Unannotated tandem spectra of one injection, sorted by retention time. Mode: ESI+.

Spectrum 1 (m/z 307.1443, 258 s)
- moderate [5–30 %]: 95.084, 131.078, 134.033, 147.017, 156.057, 164.072, 173.055, 175.080, 183.082, 192.061, 220.014, 227.083
- major [> 30 %]: 191.058, 209.069

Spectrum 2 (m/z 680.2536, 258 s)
- minor [≤ 5 %]: 367.138
- moderate [5–30 %]: 338.107
- major [> 30 %]: 337.103, 365.134, 366.137

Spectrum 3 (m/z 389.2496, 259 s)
- moderate [5–30 %]: 109.104, 133.100, 140.066, 159.012, 181.061, 197.010, 199.028, 207.108, 208.055, 209.071, 215.107, 299.108
- major [> 30 %]: 193.091, 389.254

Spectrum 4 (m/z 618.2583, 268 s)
- moderate [5–30 %]: 115.037, 173.099, 293.174, 305.171, 321.166, 335.182, 350.194, 365.131
- major [> 30 %]: 337.101, 349.196, 437.217, 615.247, 616.240, 618.261

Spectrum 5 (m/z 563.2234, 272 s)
- minor [≤ 5 %]: 267.151, 269.103, 351.181
- moderate [5–30 %]: 149.061, 247.091, 249.106, 251.162, 335.183, 337.197, 338.108, 365.129
- major [> 30 %]: 337.104

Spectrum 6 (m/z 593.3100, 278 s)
- minor [≤ 5 %]: 251.157, 367.136, 367.204, 383.103
- moderate [5–30 %]: 243.098, 277.174, 337.099, 366.137
- major [> 30 %]: 365.134

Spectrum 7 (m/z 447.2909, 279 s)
- moderate [5–30 %]: 107.084, 123.047, 125.056, 133.064, 139.072, 245.110, 247.088, 258.041, 261.109, 285.066, 285.101, 381.024, 445.271
- major [> 30 %]: 447.294

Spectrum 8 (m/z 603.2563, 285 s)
- moderate [5–30 %]: 261.107, 289.143, 337.104, 366.137
- major [> 30 %]: 365.135

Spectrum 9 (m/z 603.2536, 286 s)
- minor [≤ 5 %]: 367.143
- moderate [5–30 %]: 261.107, 262.114, 366.141
- major [> 30 %]: 365.134

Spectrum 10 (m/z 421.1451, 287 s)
- moderate [5–30 %]: 105.034, 118.077, 149.057, 163.076, 178.999, 180.989, 197.019, 215.019, 239.075, 253.009, 383.132, 405.238
- major [> 30 %]: 419.237, 421.149

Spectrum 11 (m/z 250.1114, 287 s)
- moderate [5–30 %]: 119.038, 135.050, 163.022, 165.019, 175.081, 181.034, 182.035, 201.046, 240.076, 241.073
- major [> 30 %]: 105.033, 199.045, 221.066, 239.077

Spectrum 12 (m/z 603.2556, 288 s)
- minor [≤ 5 %]: 262.110, 367.141
- moderate [5–30 %]: 261.110, 366.138
- major [> 30 %]: 365.134

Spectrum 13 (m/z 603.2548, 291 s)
- moderate [5–30 %]: 261.108, 366.137
- major [> 30 %]: 365.135

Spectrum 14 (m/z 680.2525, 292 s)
- minor [≤ 5 %]: 445.223
- moderate [5–30 %]: 338.106, 366.138
- major [> 30 %]: 337.103, 365.136

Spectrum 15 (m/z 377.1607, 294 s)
- moderate [5–30 %]: 105.034, 145.070, 160.990, 179.000, 197.012, 206.089, 209.068, 216.028, 277.073
- major [> 30 %]: 197.081, 215.022, 258.099, 295.084, 313.096

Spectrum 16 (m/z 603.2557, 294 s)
- minor [≤ 5 %]: 262.114, 367.141
- moderate [5–30 %]: 366.136
- major [> 30 %]: 261.109, 365.134

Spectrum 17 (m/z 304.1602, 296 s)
- moderate [5–30 %]: 105.034, 199.043, 219.093, 227.056, 231.088, 241.079, 245.074, 247.087, 264.076, 281.087, 286.094
- major [> 30 %]: 215.020, 263.079, 287.113

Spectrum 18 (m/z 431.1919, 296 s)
- moderate [5–30 %]: 105.034, 163.024, 173.021, 219.092, 221.071, 227.127, 240.079, 247.082, 261.099, 279.102, 287.113, 431.192
- major [> 30 %]: 199.044, 239.075

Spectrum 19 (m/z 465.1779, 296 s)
- moderate [5–30 %]: 160.991, 171.101, 179.001, 247.088, 253.011, 277.076, 293.162, 295.081, 313.096, 387.196, 447.164, 465.180
- major [> 30 %]: 197.010, 215.023

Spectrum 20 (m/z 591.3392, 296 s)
- minor [≤ 5 %]: 272.135, 387.212
- moderate [5–30 %]: 262.110, 271.140, 335.203, 337.103, 351.210, 354.228, 355.234, 365.131, 371.226, 372.228
- major [> 30 %]: 261.109, 353.227

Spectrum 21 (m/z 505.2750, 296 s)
- minor [≤ 5 %]: 263.084, 265.145, 313.090, 387.201, 447.176, 465.179
- moderate [5–30 %]: 138.061, 149.059, 215.021, 261.107, 265.177, 268.157, 503.294
- major [> 30 %]: 267.154

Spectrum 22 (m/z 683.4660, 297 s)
- minor [≤ 5 %]: 338.102, 351.207, 355.224, 369.194, 372.232, 445.230
- moderate [5–30 %]: 337.104, 354.231, 365.134, 366.137, 367.142, 371.227, 387.204
- major [> 30 %]: 353.228

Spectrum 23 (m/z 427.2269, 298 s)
- moderate [5–30 %]: 135.079, 197.009, 202.110, 219.110, 229.084, 231.093, 247.087, 248.108, 267.106, 285.115, 309.167, 369.197, 425.239
- major [> 30 %]: 427.229

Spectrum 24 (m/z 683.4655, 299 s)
- moderate [5–30 %]: 329.165, 338.105, 354.227, 355.227, 367.140, 369.194, 371.234, 387.201, 443.192, 445.235
- major [> 30 %]: 337.106, 353.228, 365.135, 366.137

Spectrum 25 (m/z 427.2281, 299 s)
- moderate [5–30 %]: 137.092, 187.106, 189.120, 211.084, 229.090, 231.099, 247.082, 275.073, 285.121, 286.125, 351.180, 369.191, 387.199
- major [> 30 %]: 427.226

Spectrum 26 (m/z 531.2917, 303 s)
- moderate [5–30 %]: 95.104, 123.041, 139.113, 164.919, 178.089, 183.107, 191.104, 208.041, 255.166, 262.113, 293.172, 295.143, 381.177
- major [> 30 %]: 261.109

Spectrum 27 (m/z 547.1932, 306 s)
- minor [≤ 5 %]: 249.128
- moderate [5–30 %]: 233.080, 338.108, 339.111
- major [> 30 %]: 337.103

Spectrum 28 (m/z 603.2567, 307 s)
- minor [≤ 5 %]: 365.078
- moderate [5–30 %]: 259.094, 261.109, 337.107, 366.136, 367.140
- major [> 30 %]: 365.134

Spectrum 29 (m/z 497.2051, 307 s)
- moderate [5–30 %]: 175.110, 185.145, 235.130, 241.095, 260.099, 262.113, 267.154, 317.137, 337.109, 373.118, 377.151, 437.175
- major [> 30 %]: 259.093, 261.109

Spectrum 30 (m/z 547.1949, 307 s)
- moderate [5–30 %]: 233.076, 338.108, 339.110
- major [> 30 %]: 337.104

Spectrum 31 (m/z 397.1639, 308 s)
- moderate [5–30 %]: 123.047, 149.131, 151.042, 151.114, 163.039, 176.041, 177.055, 189.060, 197.068, 235.156, 242.100, 245.110, 327.087
- major [> 30 %]: 175.038

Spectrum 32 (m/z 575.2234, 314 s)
- minor [≤ 5 %]: 263.121
- moderate [5–30 %]: 262.112, 338.105, 366.137
- major [> 30 %]: 261.107, 337.103, 365.135

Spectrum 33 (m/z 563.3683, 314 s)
- minor [≤ 5 %]: 123.039, 235.094, 248.139, 272.116, 289.108, 292.149, 421.252, 445.250
- moderate [5–30 %]: 251.122, 338.100, 449.274, 561.338
- major [> 30 %]: 337.101, 563.369

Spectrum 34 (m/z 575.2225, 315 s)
- minor [≤ 5 %]: 201.129
- moderate [5–30 %]: 233.079, 262.110, 338.106, 365.133, 366.137
- major [> 30 %]: 261.109, 337.104

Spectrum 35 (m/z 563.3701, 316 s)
- moderate [5–30 %]: 95.051, 215.036, 232.116, 233.079, 251.123, 269.122, 293.165, 323.174, 336.086, 449.288, 561.197, 561.338
- major [> 30 %]: 337.103, 563.369

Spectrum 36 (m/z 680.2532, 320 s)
- minor [≤ 5 %]: 367.138
- moderate [5–30 %]: 338.106, 366.138
- major [> 30 %]: 337.103, 365.134

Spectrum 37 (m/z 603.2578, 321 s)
- minor [≤ 5 %]: 287.062, 289.136, 353.179, 363.101, 461.293, 493.279
- moderate [5–30 %]: 227.127, 337.105, 348.199, 367.136, 367.166
- major [> 30 %]: 261.111, 365.134, 366.141

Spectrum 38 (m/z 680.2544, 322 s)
- minor [≤ 5 %]: 367.143
- moderate [5–30 %]: 338.108, 366.139
- major [> 30 %]: 337.104, 365.134

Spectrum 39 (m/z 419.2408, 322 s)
- minor [≤ 5 %]: 153.124, 167.066, 183.109, 194.125, 234.084, 399.136
- moderate [5–30 %]: 95.086, 121.107, 149.060, 153.095, 203.064, 215.021, 221.109
- major [> 30 %]: 419.242

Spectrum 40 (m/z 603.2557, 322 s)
- minor [≤ 5 %]: 131.071, 165.091, 183.101, 244.102, 262.123, 293.177, 311.075, 367.168, 402.072, 434.114
- moderate [5–30 %]: 261.107, 337.101, 366.138
- major [> 30 %]: 365.134

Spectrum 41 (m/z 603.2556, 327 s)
- minor [≤ 5 %]: 109.102, 189.109, 254.925, 261.171, 373.162, 402.255
- moderate [5–30 %]: 169.102, 261.108, 287.120, 291.156, 307.107, 337.103, 366.139
- major [> 30 %]: 365.134

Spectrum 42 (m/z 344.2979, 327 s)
- minor [≤ 5 %]: 117.073, 120.089, 136.086, 137.091, 210.066, 239.058
- moderate [5–30 %]: 82.072, 105.061, 106.038, 164.078, 241.235
- major [> 30 %]: 105.033, 163.075, 240.231

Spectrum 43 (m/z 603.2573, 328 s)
- minor [≤ 5 %]: 243.099
- moderate [5–30 %]: 121.097, 149.134, 151.103, 229.145, 261.113, 262.117, 283.151, 293.173, 337.102, 338.103, 366.136, 417.284
- major [> 30 %]: 365.136

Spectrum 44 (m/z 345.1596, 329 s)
- moderate [5–30 %]: 77.041, 93.072, 121.030, 145.105, 149.061, 164.075, 165.053, 169.016, 215.022, 218.064, 240.230, 293.176
- major [> 30 %]: 105.035, 163.075

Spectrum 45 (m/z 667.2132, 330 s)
- minor [≤ 5 %]: 227.144, 355.107, 609.250
- moderate [5–30 %]: 338.106, 354.102
- major [> 30 %]: 337.102, 353.098

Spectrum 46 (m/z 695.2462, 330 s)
- minor [≤ 5 %]: 335.117, 355.104
- moderate [5–30 %]: 337.103, 354.100, 366.138, 367.132
- major [> 30 %]: 353.097, 365.135

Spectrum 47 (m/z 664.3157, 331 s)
- minor [≤ 5 %]: 165.054, 335.219
- moderate [5–30 %]: 149.060, 354.104
- major [> 30 %]: 337.102, 353.097

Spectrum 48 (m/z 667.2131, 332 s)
- minor [≤ 5 %]: 227.143, 549.227
- moderate [5–30 %]: 338.105, 354.101, 609.249
- major [> 30 %]: 337.103, 353.098

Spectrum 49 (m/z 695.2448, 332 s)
- minor [≤ 5 %]: 163.074, 324.156
- moderate [5–30 %]: 337.110, 354.103, 355.104, 366.137
- major [> 30 %]: 353.098, 365.134

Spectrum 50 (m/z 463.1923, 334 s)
- moderate [5–30 %]: 155.107, 164.119, 165.089, 211.174, 227.129, 233.077, 234.084, 254.129, 277.138, 286.131, 348.099, 356.146
- major [> 30 %]: 347.106, 463.192

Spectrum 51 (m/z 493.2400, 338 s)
- moderate [5–30 %]: 149.059, 154.130, 163.061, 246.112, 249.102, 267.093, 281.102, 285.116, 337.108, 351.216, 403.009, 419.280, 490.299
- major [> 30 %]: 493.242

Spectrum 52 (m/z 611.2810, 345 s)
- moderate [5–30 %]: 125.000, 163.069, 267.153, 269.138, 294.210, 319.213, 335.181, 337.103, 338.113, 366.134, 439.198, 564.744, 609.310
- major [> 30 %]: 365.134

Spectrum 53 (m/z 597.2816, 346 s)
- moderate [5–30 %]: 149.054, 177.083, 185.123, 233.154, 247.099, 262.142, 337.102, 345.205, 351.209, 365.132, 409.196, 595.308
- major [> 30 %]: 423.192, 597.286

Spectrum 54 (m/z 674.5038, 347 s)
- moderate [5–30 %]: 126.141, 191.109, 253.154, 335.218, 361.183, 366.139, 378.677, 381.174, 406.253, 414.962
- major [> 30 %]: 149.057, 163.075, 337.110, 365.135

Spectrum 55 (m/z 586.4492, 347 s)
- moderate [5–30 %]: 189.087, 227.125, 261.106, 269.136, 270.153, 275.201, 277.183, 289.176, 327.112, 383.198, 443.113, 491.317
- major [> 30 %]: 337.104, 338.102

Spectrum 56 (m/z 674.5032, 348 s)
- moderate [5–30 %]: 133.085, 135.083, 149.061, 164.072, 313.168, 338.104, 359.179, 360.182, 363.171, 407.305, 474.265
- major [> 30 %]: 163.074, 337.103, 365.135

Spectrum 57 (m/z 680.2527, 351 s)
- moderate [5–30 %]: 338.105, 366.137
- major [> 30 %]: 337.105, 365.135

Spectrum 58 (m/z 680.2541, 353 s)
- minor [≤ 5 %]: 367.148
- moderate [5–30 %]: 338.107, 366.137
- major [> 30 %]: 337.104, 365.135

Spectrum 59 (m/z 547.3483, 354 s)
- minor [≤ 5 %]: 153.088, 171.099, 227.128, 277.176, 339.115, 369.227
- moderate [5–30 %]: 125.096, 189.112, 233.079, 338.105, 387.231
- major [> 30 %]: 337.102

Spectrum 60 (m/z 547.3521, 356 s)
- minor [≤ 5 %]: 545.321
- moderate [5–30 %]: 233.076, 307.093, 338.107, 547.359
- major [> 30 %]: 337.103

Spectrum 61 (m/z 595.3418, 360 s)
- major [> 30 %]: 125.095, 161.054, 189.107, 211.087, 227.127, 245.135, 267.110, 337.099, 338.105, 365.143, 370.233, 387.233, 409.218, 595.343

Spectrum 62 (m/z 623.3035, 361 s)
- moderate [5–30 %]: 149.061, 211.097, 304.080, 307.185, 307.227, 308.099, 365.132, 407.046, 435.198, 436.207
- major [> 30 %]: 307.096, 337.105, 338.105, 623.304

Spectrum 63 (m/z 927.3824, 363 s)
- minor [≤ 5 %]: 143.107, 207.099, 316.281, 366.212, 425.232, 613.289, 725.809, 869.356
- moderate [5–30 %]: 337.102, 807.333, 867.364, 868.364, 923.019
- major [> 30 %]: 927.385

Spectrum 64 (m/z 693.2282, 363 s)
- minor [≤ 5 %]: 151.109, 317.145, 347.178, 371.206, 375.216, 377.217, 380.244, 554.131
- moderate [5–30 %]: 338.110, 365.135, 379.113, 379.151, 381.121
- major [> 30 %]: 337.103

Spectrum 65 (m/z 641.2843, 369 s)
- moderate [5–30 %]: 149.058, 263.081, 281.094, 325.196, 331.191, 338.105, 472.191, 638.356, 639.315
- major [> 30 %]: 227.126, 337.104, 453.181, 471.188, 641.284

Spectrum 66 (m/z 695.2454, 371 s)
- minor [≤ 5 %]: 227.128, 338.104, 365.135, 383.146
- moderate [5–30 %]: 337.105, 382.134
- major [> 30 %]: 381.129

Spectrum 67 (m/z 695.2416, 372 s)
- minor [≤ 5 %]: 383.137
- moderate [5–30 %]: 337.103, 338.110, 382.133
- major [> 30 %]: 381.128

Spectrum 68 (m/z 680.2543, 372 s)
- minor [≤ 5 %]: 367.145, 381.130
- moderate [5–30 %]: 338.106, 366.137
- major [> 30 %]: 337.103, 365.134

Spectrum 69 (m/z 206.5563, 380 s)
- minor [≤ 5 %]: 138.044
- moderate [5–30 %]: 77.021, 106.036, 147.985, 162.993, 163.982, 179.970, 184.002, 200.045, 202.016
- major [> 30 %]: 105.034, 160.991, 179.000, 197.013

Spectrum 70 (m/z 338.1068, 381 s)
- moderate [5–30 %]: 109.029, 119.084, 137.090, 149.053
- major [> 30 %]: 105.033, 106.035, 131.089, 148.986, 150.068, 151.065, 164.966, 201.004, 219.015, 338.104

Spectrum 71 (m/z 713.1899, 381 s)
- minor [≤ 5 %]: 149.061, 267.056, 285.061, 389.096, 401.080, 419.087, 420.060
- moderate [5–30 %]: 337.104, 371.074, 400.076, 411.063, 418.086
- major [> 30 %]: 399.072, 417.084

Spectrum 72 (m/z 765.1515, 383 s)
- minor [≤ 5 %]: 337.107, 371.081, 453.026, 669.322
- moderate [5–30 %]: 452.038, 470.050, 471.043
- major [> 30 %]: 451.033, 469.046

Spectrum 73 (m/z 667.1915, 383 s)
- minor [≤ 5 %]: 149.061, 374.228
- moderate [5–30 %]: 337.107, 351.120, 354.083, 355.080, 355.211, 373.224, 391.239
- major [> 30 %]: 353.077

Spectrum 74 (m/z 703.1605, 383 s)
- minor [≤ 5 %]: 215.023, 390.051, 391.255, 410.056, 425.068
- moderate [5–30 %]: 285.065, 389.046, 389.192, 391.040, 408.061, 409.052
- major [> 30 %]: 407.054

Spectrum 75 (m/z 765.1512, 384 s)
- moderate [5–30 %]: 337.107, 452.040, 470.048, 471.056
- major [> 30 %]: 451.036, 469.045

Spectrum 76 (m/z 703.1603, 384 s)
- minor [≤ 5 %]: 215.020, 334.096
- moderate [5–30 %]: 149.058, 285.061, 390.046, 391.042, 408.061, 409.054, 410.055
- major [> 30 %]: 389.044, 407.055

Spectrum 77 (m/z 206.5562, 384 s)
- moderate [5–30 %]: 77.037, 106.039, 123.082, 135.042, 147.997, 160.987, 162.994, 165.997, 179.004, 184.005, 198.012, 202.013
- major [> 30 %]: 105.034, 197.012

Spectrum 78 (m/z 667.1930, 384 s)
- minor [≤ 5 %]: 351.188
- moderate [5–30 %]: 105.032, 149.060, 334.093, 337.102, 338.111, 351.121, 352.122, 354.081, 355.081, 369.198, 391.234
- major [> 30 %]: 353.076, 373.227

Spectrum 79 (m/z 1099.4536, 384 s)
- moderate [5–30 %]: 121.106, 337.104, 473.018, 476.167, 537.288, 615.317, 628.545, 658.344, 672.129, 717.353, 787.373, 897.403
- major [> 30 %]: 491.025, 1099.452

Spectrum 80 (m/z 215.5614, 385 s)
- minor [≤ 5 %]: 199.043
- moderate [5–30 %]: 77.052, 105.067, 147.986, 161.991, 180.035, 184.000, 198.014, 198.065, 202.014
- major [> 30 %]: 105.034, 160.991, 179.000, 197.010

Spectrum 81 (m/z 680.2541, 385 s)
- minor [≤ 5 %]: 367.141
- moderate [5–30 %]: 338.105, 366.138
- major [> 30 %]: 337.103, 365.134

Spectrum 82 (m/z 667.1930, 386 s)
- minor [≤ 5 %]: 149.057, 339.109, 351.247, 355.077, 355.213, 355.280, 391.233
- moderate [5–30 %]: 338.105, 351.116, 354.083, 373.221, 665.445
- major [> 30 %]: 337.103, 353.075

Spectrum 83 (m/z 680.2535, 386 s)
- moderate [5–30 %]: 338.107, 366.138
- major [> 30 %]: 337.103, 365.134

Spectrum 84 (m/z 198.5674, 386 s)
- moderate [5–30 %]: 138.041, 139.041, 145.011, 161.996, 173.017, 183.038, 197.025
- major [> 30 %]: 105.033, 106.036, 119.037, 163.021, 164.024, 181.032, 182.035

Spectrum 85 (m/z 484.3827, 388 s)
- minor [≤ 5 %]: 311.075, 356.105, 357.102
- moderate [5–30 %]: 150.062, 225.060, 326.106, 327.105, 329.087, 355.104, 460.130, 461.128
- major [> 30 %]: 105.034, 149.059, 459.126

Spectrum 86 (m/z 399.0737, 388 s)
- moderate [5–30 %]: 83.058, 97.097, 107.088, 160.989, 161.131, 199.043, 205.125, 209.115, 399.071
- major [> 30 %]: 105.031, 149.060, 163.109, 197.015, 215.024

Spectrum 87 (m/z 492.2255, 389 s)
- minor [≤ 5 %]: 371.079, 389.089
- moderate [5–30 %]: 105.033, 149.059, 335.099, 475.102, 489.340
- major [> 30 %]: 334.094

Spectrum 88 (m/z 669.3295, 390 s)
- minor [≤ 5 %]: 375.234
- moderate [5–30 %]: 149.061, 337.102, 354.079, 355.281, 356.217, 371.208, 374.229, 392.236, 669.333
- major [> 30 %]: 353.077, 355.216, 373.224, 391.237

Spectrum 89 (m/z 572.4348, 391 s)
- minor [≤ 5 %]: 82.044, 133.094, 196.082, 237.146, 299.264, 329.137, 344.661, 399.072
- moderate [5–30 %]: 149.060, 262.108, 338.102, 365.137
- major [> 30 %]: 261.109, 337.103

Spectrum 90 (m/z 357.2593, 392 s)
- minor [≤ 5 %]: 104.105, 141.075, 184.121, 203.066, 241.135
- moderate [5–30 %]: 91.055, 105.066, 150.032, 216.991, 219.086, 245.124
- major [> 30 %]: 105.033, 163.074, 357.258

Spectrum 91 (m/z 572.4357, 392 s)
- minor [≤ 5 %]: 125.058, 147.128, 167.102, 177.118, 194.203, 207.117, 233.080, 262.109, 267.162
- moderate [5–30 %]: 338.103, 365.134
- major [> 30 %]: 261.108, 337.103

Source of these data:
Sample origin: Homo sapiens
MS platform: maXis
Study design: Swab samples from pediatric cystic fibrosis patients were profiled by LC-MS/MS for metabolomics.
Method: maXis LC-MS/MS
Clinical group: pediatric cystic fibrosis
Title: Pediatric CF samples
Tags: Cystic fibrosis, pediatric
